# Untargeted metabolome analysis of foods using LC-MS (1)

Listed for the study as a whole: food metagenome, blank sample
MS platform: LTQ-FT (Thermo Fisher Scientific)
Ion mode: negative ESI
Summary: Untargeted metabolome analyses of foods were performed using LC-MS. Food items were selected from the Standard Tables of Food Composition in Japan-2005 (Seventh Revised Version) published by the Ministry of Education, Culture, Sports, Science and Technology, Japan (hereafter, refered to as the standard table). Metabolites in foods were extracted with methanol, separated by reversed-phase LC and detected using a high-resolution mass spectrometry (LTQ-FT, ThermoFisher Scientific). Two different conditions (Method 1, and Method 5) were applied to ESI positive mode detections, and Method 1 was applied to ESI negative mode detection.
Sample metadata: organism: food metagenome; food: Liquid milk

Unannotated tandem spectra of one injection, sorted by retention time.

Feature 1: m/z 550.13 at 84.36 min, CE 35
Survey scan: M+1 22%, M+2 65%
182.9815 / 8
201.8233 / 17
219.8781 / 82
257.0774 / 6
324.0944 / 4
343.1299 / 3
421.3552 / 10
437.2074 / 3
454.2792 / 100
470.3191 / 3
472.3368 / 3
483.4529 / 4
488.4244 / 4
496.1806 / 7
504.2236 / 5
504.8460 / 6
514.1996 / 49
532.3902 / 3

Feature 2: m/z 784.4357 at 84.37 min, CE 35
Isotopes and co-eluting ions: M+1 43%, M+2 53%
328.2076 / 4
439.4067 / 5
454.2906 / 100
710.6619 / 4
748.1224 / 27
748.9223 / 8

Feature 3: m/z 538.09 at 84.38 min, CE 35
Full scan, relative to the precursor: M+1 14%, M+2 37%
201.8086 / 3
202.8943 / 8
220.8676 / 4
295.0800 / 3
350.7928 / 3
357.0493 / 3
366.2886 / 4
372.1880 / 5
416.3474 / 6
424.2040 / 3
437.6780 / 7
446.3840 / 7
448.2365 / 4
450.1305 / 3
458.7205 / 4
464.3559 / 5
470.1786 / 5
478.4498 / 36
484.2531 / 7
492.4871 / 11
494.8367 / 6
500.0271 / 24
502.1578 / 100
519.8043 / 11
521.5516 / 8

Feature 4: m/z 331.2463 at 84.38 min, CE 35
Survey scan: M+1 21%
207.0007 / 3
233.1638 / 4
253.2037 / 5
262.9529 / 3
267.1788 / 5
268.0583 / 11
269.1783 / 11
277.3337 / 3
280.1539 / 5
285.2518 / 7
287.0967 / 9
295.1460 / 13
308.7745 / 4
311.0360 / 4
311.7574 / 6
313.3097 / 100

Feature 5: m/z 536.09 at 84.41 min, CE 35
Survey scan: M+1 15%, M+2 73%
202.8785 / 4
243.1059 / 3
243.9310 / 4
258.9917 / 3
270.9673 / 5
342.9225 / 6
405.0210 / 4
420.3264 / 9
446.2639 / 3
463.2404 / 6
482.3714 / 3
489.6937 / 5
498.2639 / 4
499.3856 / 6
500.1996 / 100
517.3397 / 4
518.4486 / 10
520.5491 / 3

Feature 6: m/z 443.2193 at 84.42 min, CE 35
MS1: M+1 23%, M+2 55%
130.9033 / 9
153.1241 / 8
160.1518 / 10
161.1395 / 12
181.2092 / 10
191.0631 / 13
197.2464 / 24
237.1940 / 26
249.2610 / 11
252.1850 / 11
253.1969 / 14
254.9796 / 9
259.0842 / 22
277.0602 / 13
283.1283 / 9
325.3212 / 33
327.1685 / 18
335.1782 / 24
339.3940 / 17
341.0279 / 8
345.9214 / 11
353.2690 / 56
369.2607 / 14
375.2721 / 21
389.3881 / 39
390.3736 / 17
397.3118 / 36
399.0270 / 28
401.1217 / 12
405.1661 / 33
407.2065 / 42
408.4789 / 15
413.4879 / 15
416.1838 / 21
425.3593 / 100
426.0572 / 8

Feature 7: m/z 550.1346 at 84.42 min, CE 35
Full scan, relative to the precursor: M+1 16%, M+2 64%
201.8538 / 21
219.8278 / 65
402.8693 / 4
454.3161 / 100
457.2084 / 4
490.5691 / 3
504.2756 / 19
505.2997 / 6
513.4993 / 6
514.2564 / 12
531.1815 / 6
532.1454 / 10

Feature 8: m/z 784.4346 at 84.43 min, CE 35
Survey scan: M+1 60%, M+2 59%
439.4089 / 4
454.2422 / 100
680.0291 / 3
721.6215 / 5
748.5508 / 23

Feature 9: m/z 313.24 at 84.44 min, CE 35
183.1505 / 13
184.8031 / 9
199.1378 / 12
225.1411 / 4
228.0472 / 4
241.1117 / 6
253.2311 / 12
254.0098 / 3
267.3043 / 11
269.2998 / 23
277.1140 / 5
295.1942 / 100
296.1344 / 6

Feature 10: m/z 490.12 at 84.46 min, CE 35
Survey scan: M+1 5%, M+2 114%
454.2790 / 100

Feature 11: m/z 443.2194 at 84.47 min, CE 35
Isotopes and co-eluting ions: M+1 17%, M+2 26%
130.9834 / 4
176.8666 / 4
178.8570 / 16
205.0274 / 10
253.2979 / 16
256.9773 / 6
259.2174 / 19
285.2108 / 15
303.2327 / 6
321.3136 / 17
325.0740 / 6
335.3087 / 6
337.3731 / 42
345.4009 / 21
353.2503 / 100
354.0372 / 4
355.3690 / 4
358.9534 / 10
369.1513 / 13
371.6814 / 23
379.4171 / 5
382.3636 / 5
383.3658 / 17
387.4276 / 92
389.3705 / 32
390.0867 / 12
396.3619 / 9
397.1708 / 39
399.3002 / 36
404.9884 / 10
406.2054 / 23
407.0867 / 40
415.4140 / 24
424.3940 / 13
425.3966 / 78
426.2545 / 10

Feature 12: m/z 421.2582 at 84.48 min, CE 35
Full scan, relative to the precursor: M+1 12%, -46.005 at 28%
227.0597 / 5
263.3266 / 5
268.0385 / 7
285.3573 / 8
317.0646 / 5
321.1647 / 12
323.9612 / 4
329.0907 / 6
339.3665 / 47
341.3222 / 8
353.1139 / 7
357.2654 / 100
375.0422 / 57
377.0886 / 18
377.8321 / 3
384.3636 / 4
385.2495 / 19
386.0567 / 18
403.3706 / 59
405.3393 / 6
415.4747 / 5
417.1519 / 3

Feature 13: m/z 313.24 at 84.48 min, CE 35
171.1994 / 9
183.1698 / 10
184.1164 / 8
185.0476 / 4
197.1638 / 15
211.1837 / 5
219.0762 / 6
237.1197 / 4
241.2708 / 4
249.1816 / 11
250.2624 / 3
251.3132 / 21
253.1283 / 20
267.1386 / 17
269.2676 / 13
276.7859 / 4
293.2625 / 5
295.1839 / 100
297.1285 / 10

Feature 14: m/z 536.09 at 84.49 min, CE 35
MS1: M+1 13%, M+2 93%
202.0318 / 4
237.0503 / 6
244.0629 / 7
244.9899 / 6
247.9285 / 7
255.8198 / 4
294.2762 / 3
313.1695 / 3
355.9598 / 8
364.2899 / 5
400.3162 / 4
410.1259 / 5
434.2889 / 5
435.3674 / 4
446.1832 / 10
462.3303 / 3
478.5442 / 3
482.3377 / 27
500.1355 / 100
507.4057 / 4
517.5269 / 18
518.3329 / 9

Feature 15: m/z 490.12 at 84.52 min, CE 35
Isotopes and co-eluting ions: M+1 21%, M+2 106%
452.2294 / 3
454.2125 / 100
455.4331 / 4

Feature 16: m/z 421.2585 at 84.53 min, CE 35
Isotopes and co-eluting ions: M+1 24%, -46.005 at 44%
241.1493 / 5
283.2626 / 3
285.0888 / 6
308.1453 / 3
321.7316 / 4
325.2540 / 40
334.8074 / 10
337.3158 / 3
339.3313 / 27
341.3527 / 11
347.2182 / 3
348.0336 / 4
357.2871 / 100
359.0789 / 4
374.8074 / 10
375.4492 / 7
384.0802 / 13
385.3368 / 8
386.2246 / 9
389.4453 / 5
392.3181 / 11
403.3182 / 74
411.3680 / 7

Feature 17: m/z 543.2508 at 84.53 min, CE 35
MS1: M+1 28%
227.1735 / 41
241.1473 / 36
363.2059 / 26
374.2448 / 5
381.4120 / 18
405.3102 / 3
423.3453 / 11
472.4151 / 3
474.9273 / 5
482.4178 / 10
497.0139 / 10
504.9545 / 6
505.9409 / 8
507.2507 / 6
508.3042 / 5
522.6135 / 4
525.1709 / 100

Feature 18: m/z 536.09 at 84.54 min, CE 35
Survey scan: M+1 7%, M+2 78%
177.8306 / 6
229.8531 / 5
244.1256 / 8
244.8943 / 10
257.8370 / 3
271.2565 / 5
344.2022 / 4
364.2640 / 4
371.2902 / 3
372.1721 / 5
377.1896 / 4
379.0822 / 7
385.2642 / 5
398.3834 / 4
446.0862 / 4
454.6815 / 5
477.5148 / 4
479.3900 / 5
482.2765 / 11
490.1978 / 14
491.4410 / 4
492.8078 / 4
498.2950 / 15
500.0687 / 100
512.7015 / 6
516.2040 / 7
517.1489 / 5
518.3117 / 6

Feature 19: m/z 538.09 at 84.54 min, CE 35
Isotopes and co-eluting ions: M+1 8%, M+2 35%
223.1826 / 3
257.1083 / 4
260.0467 / 7
281.9005 / 5
283.1451 / 5
286.2637 / 5
308.0281 / 6
348.1169 / 6
384.1301 / 4
385.8484 / 6
393.9971 / 4
400.2510 / 9
403.9114 / 5
414.2056 / 4
422.3457 / 7
430.4362 / 21
440.0532 / 6
446.3883 / 26
450.1801 / 7
459.1412 / 4
466.7007 / 6
478.3113 / 15
484.2268 / 9
491.9615 / 8
494.4324 / 3
495.3356 / 7
499.2299 / 12
500.0361 / 28
502.0558 / 100
519.3963 / 9
520.4790 / 15
521.4810 / 6

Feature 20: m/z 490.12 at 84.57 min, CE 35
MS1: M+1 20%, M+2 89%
454.2338 / 100
455.2302 / 4
472.0701 / 5
473.3358 / 4

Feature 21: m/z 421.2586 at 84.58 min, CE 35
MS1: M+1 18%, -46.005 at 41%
196.0723 / 7
227.2495 / 7
255.2427 / 7
257.2737 / 4
311.2761 / 10
320.2720 / 13
323.2834 / 9
334.9852 / 4
336.1199 / 6
336.9898 / 7
341.0483 / 20
343.2360 / 5
357.3398 / 80
363.4167 / 15
374.2457 / 5
374.9701 / 17
376.7497 / 9
377.6940 / 7
385.1518 / 35
403.3629 / 100
404.3148 / 13
413.3782 / 7

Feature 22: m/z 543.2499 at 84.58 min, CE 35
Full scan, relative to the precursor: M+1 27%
227.2478 / 21
240.9870 / 33
315.0385 / 4
363.2816 / 41
381.2470 / 25
415.7319 / 10
423.2994 / 14
454.9764 / 5
481.4860 / 6
496.7637 / 6
498.1019 / 7
505.1713 / 9
508.3030 / 15
525.3737 / 100

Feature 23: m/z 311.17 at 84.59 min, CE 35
154.9056 / 4
170.1009 / 3
183.0019 / 100
184.0132 / 16
197.0470 / 9
197.8380 / 4
209.1537 / 7
225.2120 / 5
239.0170 / 3
247.2692 / 11
251.2586 / 4
254.0342 / 6
267.3125 / 38
269.2047 / 5
275.1798 / 6
293.2134 / 90

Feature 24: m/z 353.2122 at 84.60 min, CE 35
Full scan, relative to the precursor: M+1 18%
259.1989 / 16
277.2818 / 3
316.0536 / 4
316.9602 / 4
318.1015 / 4
325.0914 / 4
335.3369 / 100
337.2219 / 20

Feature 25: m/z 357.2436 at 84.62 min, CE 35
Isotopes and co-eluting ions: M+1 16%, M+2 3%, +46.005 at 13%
271.0704 / 4
285.2726 / 4
299.2917 / 3
323.1971 / 11
339.2850 / 100
341.3511 / 10

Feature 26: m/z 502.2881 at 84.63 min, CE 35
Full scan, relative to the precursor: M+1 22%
305.2888 / 100
456.2748 / 5
466.2842 / 5
483.7613 / 4

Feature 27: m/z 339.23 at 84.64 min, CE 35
182.9265 / 18
197.1092 / 3
295.2986 / 9
321.2814 / 100
323.3386 / 19

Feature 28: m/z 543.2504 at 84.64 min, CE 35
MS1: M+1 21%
184.9975 / 3
227.2899 / 28
240.9998 / 30
363.2590 / 54
381.2110 / 21
423.2651 / 12
448.2230 / 4
496.7864 / 10
497.9177 / 12
507.5560 / 7
508.3872 / 5
525.3343 / 100

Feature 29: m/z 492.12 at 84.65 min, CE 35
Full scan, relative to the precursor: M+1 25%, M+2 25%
446.0712 / 3
454.2286 / 51
455.4269 / 19
456.2091 / 100
473.3724 / 5

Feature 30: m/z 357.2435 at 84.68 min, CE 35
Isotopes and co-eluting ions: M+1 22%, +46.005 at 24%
187.0610 / 3
243.1175 / 4
257.2061 / 3
271.2386 / 3
285.2293 / 5
313.2933 / 3
323.2934 / 18
339.3454 / 100
341.3796 / 10
